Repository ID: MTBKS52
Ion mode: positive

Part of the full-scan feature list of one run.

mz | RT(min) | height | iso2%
554.549 | 16.83 | 7.1e1 | -
593.568 | 16.83 | 5.5e1 | -
563.515 | 16.83 | 3.9e1 | -
399.294 | 16.83 | 2.2e1 | -
557.460 | 16.83 | 2.1e1 | -
722.668 | 16.83 | 1.8e1 | -
534.482 | 16.84 | 5.1e1 | -
621.589 | 16.84 | 5.0e1 | -
577.522 | 16.84 | 4.2e1 | -
537.505 | 16.84 | 3.5e1 | -
494.453 | 16.84 | 3.0e1 | -
500.504 | 16.84 | 2.2e1 | -
543.451 | 16.84 | 1.9e1 | -
616.559 | 16.85 | 6.2e1 | -
692.689 | 16.85 | 3.5e1 | -
575.521 | 16.85 | 3.2e1 | -
625.635 | 16.85 | 2.7e1 | -
718.686 | 16.85 | 2.3e1 | -
547.475 | 16.85 | 2.2e1 | -
591.548 | 16.85 | 4.7e1 | -
614.548 | 16.85 | 3.9e1 | -
583.582 | 16.85 | 3.8e1 | -
686.648 | 16.85 | 3.7e1 | -
589.525 | 16.85 | 3.5e1 | -
391.272 | 16.85 | 3.3e1 | -
511.497 | 16.85 | 2.1e1 | -
265.956 | 16.86 | 6.6e1 | -
624.619 | 16.86 | 6.5e1 | -
581.573 | 16.86 | 4.8e1 | -
642.574 | 16.86 | 4.1e1 | -
129.984 | 16.86 | 2.2e1 | -
663.448 | 16.86 | 2.2e1 | -
568.568 | 16.87 | 7.2e1 | -
492.445 | 16.87 | 2.0e1 | -
609.604 | 16.88 | 4.0e1 | -
542.551 | 16.88 | 3.2e1 | -
541.536 | 16.88 | 2.7e1 | -
102.084 | 16.88 | 2.4e1 | -
730.693 | 16.88 | 2.1e1 | -
715.659 | 16.88 | 1.9e1 | -
522.486 | 16.89 | 6.1e1 | -
664.656 | 16.89 | 5.5e1 | -
652.655 | 16.89 | 4.6e1 | -
680.679 | 16.89 | 2.9e1 | -
657.603 | 16.89 | 2.5e1 | -
355.270 | 16.89 | 1.8e1 | -
588.534 | 16.90 | 5.1e1 | -
551.519 | 16.90 | 4.9e1 | -
678.672 | 16.90 | 4.8e1 | -
520.470 | 16.90 | 3.5e1 | -
531.374 | 16.90 | 2.6e1 | -
513.509 | 16.90 | 2.0e1 | -
541.111 | 16.90 | 6.5e1 | -
574.518 | 16.90 | 5.0e1 | -
553.534 | 16.90 | 4.9e1 | -
538.151 | 16.90 | 4.6e1 | -
690.668 | 16.90 | 4.6e1 | -
644.588 | 16.90 | 4.6e1 | -
603.550 | 16.90 | 4.0e1 | -
146.980 | 16.90 | 3.7e1 | -
586.520 | 16.90 | 3.6e1 | -
670.621 | 16.90 | 3.6e1 | -
597.607 | 16.90 | 3.5e1 | -
686.631 | 16.90 | 3.1e1 | -
576.538 | 16.91 | 8.3e1 | -
538.514 | 16.91 | 7.8e1 | -
607.583 | 16.91 | 5.8e1 | -
579.554 | 16.91 | 4.5e1 | -
484.477 | 16.91 | 2.7e1 | -
371.298 | 16.91 | 2.7e1 | -
550.167 | 16.91 | 2.4e1 | -
512.502 | 16.92 | 6.2e1 | -
362.920 | 16.92 | 5.7e1 | -
581.561 | 16.92 | 4.7e1 | -
566.876 | 16.92 | 4.4e1 | -
611.614 | 16.92 | 3.3e1 | -
486.252 | 16.92 | 1.8e1 | -
636.627 | 16.93 | 7.7e1 | -
658.605 | 16.93 | 5.9e1 | -
623.618 | 16.93 | 4.0e1 | -
535.484 | 16.94 | 3.0e1 | -
487.361 | 16.94 | 3.0e1 | -
689.662 | 16.94 | 2.9e1 | -
712.667 | 16.94 | 1.9e1 | -
355.276 | 16.94 | 1.7e1 | -
610.606 | 16.95 | 7.4e1 | -
540.541 | 16.95 | 5.9e1 | -
674.645 | 16.95 | 4.4e1 | -
625.624 | 16.95 | 3.3e1 | -
642.592 | 16.95 | 2.9e1 | -
544.476 | 16.95 | 2.7e1 | -
685.408 | 16.95 | 2.2e1 | -
728.712 | 16.95 | 1.7e1 | -
550.521 | 16.96 | 6.9e1 | -
512.508 | 16.96 | 5.2e1 | -
619.576 | 16.96 | 4.0e1 | -
549.503 | 16.96 | 3.9e1 | -
649.629 | 16.96 | 3.7e1 | -
716.664 | 16.96 | 3.2e1 | -
684.642 | 16.96 | 2.4e1 | -
530.837 | 16.96 | 2.2e1 | -
103.953 | 16.96 | 2.0e1 | -
627.564 | 16.96 | 1.9e1 | -
497.484 | 16.96 | 1.8e1 | -
662.636 | 16.96 | 6.3e1 | -
600.529 | 16.96 | 5.5e1 | -
602.540 | 16.96 | 5.3e1 | -
593.560 | 16.96 | 5.3e1 | -
494.462 | 16.96 | 3.5e1 | -
598.498 | 16.96 | 2.5e1 | -
313.224 | 16.96 | 1.9e1 | -
663.441 | 16.96 | 1.9e1 | -
421.311 | 16.96 | 1.8e1 | -
538.522 | 16.97 | 7.0e1 | -
650.633 | 16.97 | 5.4e1 | -
498.485 | 16.97 | 3.8e1 | -
704.690 | 16.97 | 3.2e1 | -
700.657 | 16.97 | 3.0e1 | -
443.321 | 16.97 | 2.9e1 | -
716.700 | 16.97 | 2.9e1 | -
509.463 | 16.97 | 2.1e1 | -
656.592 | 16.98 | 4.1e1 | -
567.559 | 16.98 | 4.1e1 | -
605.568 | 16.98 | 3.7e1 | -
482.458 | 16.98 | 2.9e1 | -
528.540 | 16.98 | 2.3e1 | -
480.422 | 16.98 | 1.8e1 | -
690.672 | 16.99 | 5.0e1 | -
566.865 | 16.99 | 4.2e1 | -
663.646 | 16.99 | 2.7e1 | -
391.278 | 16.99 | 2.3e1 | -
401.923 | 16.99 | 2.0e1 | -
265.955 | 17.00 | 5.1e1 | -
613.514 | 17.00 | 2.0e1 | -
146.978 | 17.01 | 3.8e1 | -
599.513 | 17.01 | 3.3e1 | -
341.141 | 17.01 | 7.5e1 | -
284.181 | 17.01 | 4.3e1 | -
392.305 | 17.01 | 3.0e1 | -
685.422 | 17.02 | 6.6e1 | -
521.477 | 17.02 | 1.8e1 | -
649.637 | 17.03 | 5.3e1 | -
374.299 | 17.03 | 4.1e1 | -
175.144 | 17.03 | 3.0e1 | -
303.295 | 17.04 | 7.2e1 | -
960.543 | 17.04 | 3.2e1 | -
619.586 | 17.04 | 3.2e1 | -
545.456 | 17.04 | 3.0e1 | -
486.477 | 17.04 | 2.1e1 | -
603.554 | 17.05 | 3.6e1 | -
573.505 | 17.05 | 3.3e1 | -
598.514 | 17.05 | 2.4e1 | -
522.492 | 17.06 | 5.1e1 | -
541.545 | 17.06 | 2.5e1 | -
648.632 | 17.07 | 7.6e1 | -
621.601 | 17.07 | 6.1e1 | -
663.655 | 17.07 | 4.2e1 | -
555.556 | 17.07 | 3.7e1 | -
734.754 | 17.07 | 3.6e1 | -
533.459 | 17.07 | 3.3e1 | -
653.670 | 17.07 | 2.7e1 | -
478.415 | 17.07 | 1.8e1 | -
638.631 | 17.07 | 7.4e1 | -
579.552 | 17.07 | 5.8e1 | -
702.839 | 17.07 | 4.9e1 | -
637.639 | 17.07 | 4.9e1 | -
570.578 | 17.07 | 4.4e1 | -
684.630 | 17.07 | 3.8e1 | -
482.446 | 17.07 | 3.0e1 | -
607.576 | 17.08 | 6.7e1 | -
362.917 | 17.08 | 6.5e1 | -
623.612 | 17.08 | 6.2e1 | -
652.645 | 17.08 | 6.2e1 | -
520.477 | 17.08 | 5.1e1 | -
611.602 | 17.08 | 3.9e1 | -
906.802 | 17.08 | 2.1e1 | -
536.505 | 17.09 | 8.0e1 | -
562.522 | 17.09 | 7.9e1 | -
624.629 | 17.09 | 7.3e1 | -
661.639 | 17.09 | 4.7e1 | -
551.525 | 17.09 | 4.3e1 | -
687.638 | 17.09 | 2.8e1 | -
103.955 | 17.09 | 2.7e1 | -
870.761 | 17.09 | 2.2e1 | -
657.595 | 17.09 | 2.2e1 | -
614.542 | 17.10 | 6.0e1 | -
496.472 | 17.10 | 4.6e1 | -
665.662 | 17.10 | 4.0e1 | -
572.498 | 17.10 | 3.8e1 | -
411.336 | 17.10 | 3.3e1 | -
443.318 | 17.10 | 2.8e1 | -
498.896 | 17.11 | 6.0e1 | -
546.495 | 17.11 | 5.8e1 | -
634.865 | 17.11 | 5.6e1 | -
700.648 | 17.11 | 4.3e1 | -
666.673 | 17.11 | 4.2e1 | -
586.528 | 17.11 | 3.9e1 | -
730.682 | 17.11 | 3.5e1 | -
469.918 | 17.11 | 3.4e1 | -
718.704 | 17.11 | 3.2e1 | -
559.486 | 17.11 | 3.1e1 | -
802.759 | 17.11 | 2.7e1 | -
536.501 | 17.12 | 8.0e1 | -
522.486 | 17.12 | 6.6e1 | -
510.493 | 17.12 | 6.3e1 | -
520.467 | 17.12 | 4.8e1 | -
506.453 | 17.12 | 3.9e1 | -
494.451 | 17.12 | 3.8e1 | -
514.525 | 17.12 | 2.7e1 | -
486.248 | 17.12 | 2.4e1 | -
505.434 | 17.12 | 1.9e1 | -
144.982 | 17.12 | 7.3e1 | -
688.650 | 17.12 | 6.6e1 | -
607.586 | 17.12 | 6.3e1 | -
498.878 | 17.12 | 5.7e1 | -
656.587 | 17.12 | 5.6e1 | -
577.537 | 17.12 | 5.3e1 | -
640.556 | 17.12 | 3.3e1 | -
621.594 | 17.13 | 5.9e1 | -
600.529 | 17.13 | 5.1e1 | -
690.670 | 17.13 | 5.0e1 | -
570.571 | 17.13 | 4.9e1 | -
734.772 | 17.13 | 4.3e1 | -
523.482 | 17.13 | 3.4e1 | -
671.618 | 17.13 | 2.9e1 | -
938.740 | 17.13 | 2.2e1 | -
678.664 | 17.14 | 6.0e1 | -
623.601 | 17.14 | 5.8e1 | -
567.556 | 17.14 | 5.5e1 | -
647.619 | 17.14 | 5.4e1 | -
577.531 | 17.14 | 4.9e1 | -
728.693 | 17.14 | 3.2e1 | -
703.671 | 17.14 | 2.1e1 | -
524.504 | 17.15 | 8.0e1 | -
651.644 | 17.15 | 5.2e1 | -
603.551 | 17.15 | 4.6e1 | -
535.484 | 17.15 | 3.8e1 | -
570.453 | 17.15 | 2.6e1 | -
607.581 | 17.16 | 7.2e1 | -
551.516 | 17.16 | 5.4e1 | -
645.593 | 17.16 | 5.2e1 | -
569.564 | 17.16 | 4.1e1 | -
469.913 | 17.16 | 3.9e1 | -
492.444 | 17.16 | 2.8e1 | -
674.644 | 17.17 | 6.5e1 | -
581.570 | 17.17 | 5.8e1 | -
146.978 | 17.17 | 4.9e1 | -
702.834 | 17.17 | 4.6e1 | -
661.618 | 17.17 | 4.4e1 | -
570.583 | 17.17 | 3.3e1 | -
528.527 | 17.17 | 3.3e1 | -
575.403 | 17.17 | 3.0e1 | -
385.281 | 17.17 | 1.9e1 | -
902.709 | 17.17 | 1.9e1 | -
526.520 | 17.18 | 7.1e1 | -
658.611 | 17.18 | 6.7e1 | -
605.563 | 17.18 | 6.7e1 | -
579.541 | 17.18 | 6.2e1 | -
628.559 | 17.18 | 5.8e1 | -
512.500 | 17.18 | 5.5e1 | -
584.582 | 17.18 | 4.5e1 | -
670.614 | 17.18 | 4.3e1 | -
443.324 | 17.18 | 4.1e1 | -
561.503 | 17.18 | 3.5e1 | -
717.669 | 17.18 | 2.1e1 | -
593.563 | 17.18 | 6.9e1 | -
589.535 | 17.18 | 4.9e1 | -
498.493 | 17.18 | 3.9e1 | -
625.623 | 17.18 | 3.8e1 | -
639.636 | 17.18 | 3.6e1 | -
587.518 | 17.18 | 3.3e1 | -
605.880 | 17.18 | 2.8e1 | -
504.437 | 17.18 | 2.5e1 | -
517.447 | 17.18 | 1.8e1 | -
470.473 | 17.18 | 1.8e1 | -
265.957 | 17.19 | 7.9e1 | -
540.536 | 17.19 | 7.1e1 | -
690.664 | 17.19 | 6.7e1 | -
635.617 | 17.19 | 6.0e1 | -
702.666 | 17.19 | 4.5e1 | -
482.460 | 17.19 | 3.6e1 | -
186.145 | 17.19 | 1.9e1 | -
630.584 | 17.20 | 8.1e1 | -
595.586 | 17.20 | 6.7e1 | -
567.548 | 17.20 | 6.2e1 | -
565.540 | 17.20 | 6.0e1 | -
498.896 | 17.20 | 5.9e1 | -
637.624 | 17.20 | 5.5e1 | -
583.580 | 17.20 | 4.8e1 | -
617.570 | 17.20 | 4.6e1 | -
714.664 | 17.20 | 3.7e1 | -
129.986 | 17.20 | 3.0e1 | -
671.607 | 17.20 | 2.6e1 | -
500.503 | 17.20 | 2.5e1 | -
802.543 | 17.20 | 2.5e1 | -
326.870 | 17.20 | 2.0e1 | -
634.857 | 17.21 | 6.0e1 | -
534.491 | 17.21 | 5.9e1 | -
690.677 | 17.21 | 5.8e1 | -
619.580 | 17.21 | 5.7e1 | -
553.537 | 17.21 | 5.6e1 | -
801.521 | 17.21 | 5.5e1 | -
770.816 | 17.21 | 4.6e1 | -
452.402 | 17.21 | 2.3e1 | -
678.677 | 17.22 | 6.5e1 | -
542.552 | 17.22 | 4.5e1 | -
689.642 | 17.22 | 3.6e1 | -
545.467 | 17.22 | 3.0e1 | -
740.680 | 17.22 | 2.4e1 | -
454.432 | 17.22 | 1.8e1 | -
644.595 | 17.23 | 7.5e1 | -
628.568 | 17.23 | 6.0e1 | -
692.688 | 17.23 | 5.5e1 | -
510.486 | 17.23 | 5.4e1 | -
577.534 | 17.23 | 5.4e1 | -
649.619 | 17.23 | 5.3e1 | -
469.907 | 17.23 | 4.2e1 | -
571.475 | 17.23 | 2.1e1 | -
729.691 | 17.23 | 1.7e1 | -
560.506 | 17.23 | 6.5e1 | -
558.481 | 17.23 | 4.4e1 | -
675.658 | 17.23 | 3.2e1 | -
673.873 | 17.23 | 2.5e1 | -
443.324 | 17.24 | 5.1e1 | -
584.589 | 17.24 | 4.6e1 | -
533.459 | 17.24 | 3.6e1 | -
691.672 | 17.24 | 3.4e1 | -
583.859 | 17.24 | 2.2e1 | -
756.726 | 17.24 | 1.7e1 | -
652.657 | 17.25 | 6.4e1 | -
609.596 | 17.25 | 6.1e1 | -
633.600 | 17.25 | 5.1e1 | -
603.541 | 17.25 | 4.7e1 | -
766.527 | 17.25 | 4.2e1 | -
877.812 | 17.25 | 2.3e1 | -
875.694 | 17.25 | 2.0e1 | -
486.265 | 17.25 | 1.8e1 | -
136.019 | 17.25 | 1.8e1 | -
498.886 | 17.26 | 6.0e1 | -
688.645 | 17.26 | 6.0e1 | -
647.623 | 17.26 | 5.5e1 | -
736.527 | 17.26 | 4.2e1 | -
129.984 | 17.26 | 3.9e1 | -
587.509 | 17.26 | 3.9e1 | -
499.492 | 17.26 | 2.0e1 | -
731.475 | 17.26 | 1.9e1 | -
680.467 | 17.27 | 5.6e1 | -
589.526 | 17.27 | 4.1e1 | -
573.490 | 17.27 | 3.3e1 | -
748.502 | 17.27 | 3.1e1 | -
703.386 | 17.27 | 2.9e1 | -
509.473 | 17.27 | 2.0e1 | -
1356.933 | 17.27 | 1.8e1 | -
653.679 | 17.27 | 1.8e1 | -
362.920 | 17.28 | 8.2e1 | -
664.650 | 17.28 | 8.2e1 | -
743.482 | 17.28 | 7.2e1 | -
574.522 | 17.28 | 6.9e1 | -
522.491 | 17.28 | 5.9e1 | -
702.846 | 17.28 | 5.8e1 | -
1083.747 | 17.28 | 5.7e1 | 34
642.581 | 17.28 | 5.2e1 | -
702.669 | 17.28 | 5.2e1 | -
777.517 | 17.28 | 3.8e1 | -
506.457 | 17.28 | 3.5e1 | -
527.521 | 17.28 | 3.4e1 | -
754.412 | 17.28 | 3.1e1 | -
731.490 | 17.28 | 2.7e1 | -
616.564 | 17.28 | 8.2e1 | -
487.350 | 17.28 | 6.6e1 | -
666.660 | 17.28 | 6.2e1 | -
753.398 | 17.28 | 5.7e1 | -
1347.857 | 17.28 | 5.5e1 | -
537.503 | 17.28 | 5.2e1 | -
539.531 | 17.28 | 4.4e1 | -
870.754 | 17.28 | 3.6e1 | -
718.694 | 17.28 | 3.6e1 | -
523.492 | 17.28 | 3.4e1 | -
693.689 | 17.28 | 2.8e1 | -
566.873 | 17.29 | 7.8e1 | -
588.532 | 17.29 | 7.6e1 | -
638.634 | 17.29 | 6.8e1 | -
614.541 | 17.29 | 6.0e1 | -
553.539 | 17.29 | 5.1e1 | -
563.512 | 17.29 | 4.3e1 | -
717.674 | 17.29 | 2.1e1 | -
548.502 | 17.30 | 6.5e1 | -
447.891 | 17.30 | 2.4e1 | -
243.934 | 17.30 | 1.9e1 | -
143.063 | 17.30 | 1.7e1 | -
605.572 | 17.31 | 4.5e1 | -
575.400 | 17.31 | 4.2e1 | -
507.459 | 17.31 | 2.4e1 | -
498.893 | 17.32 | 6.4e1 | -
591.549 | 17.32 | 5.6e1 | -
469.911 | 17.32 | 4.9e1 | -
611.620 | 17.32 | 4.0e1 | -
484.477 | 17.32 | 2.9e1 | -
708.713 | 17.32 | 2.3e1 | -
1042.775 | 17.32 | 2.2e1 | -
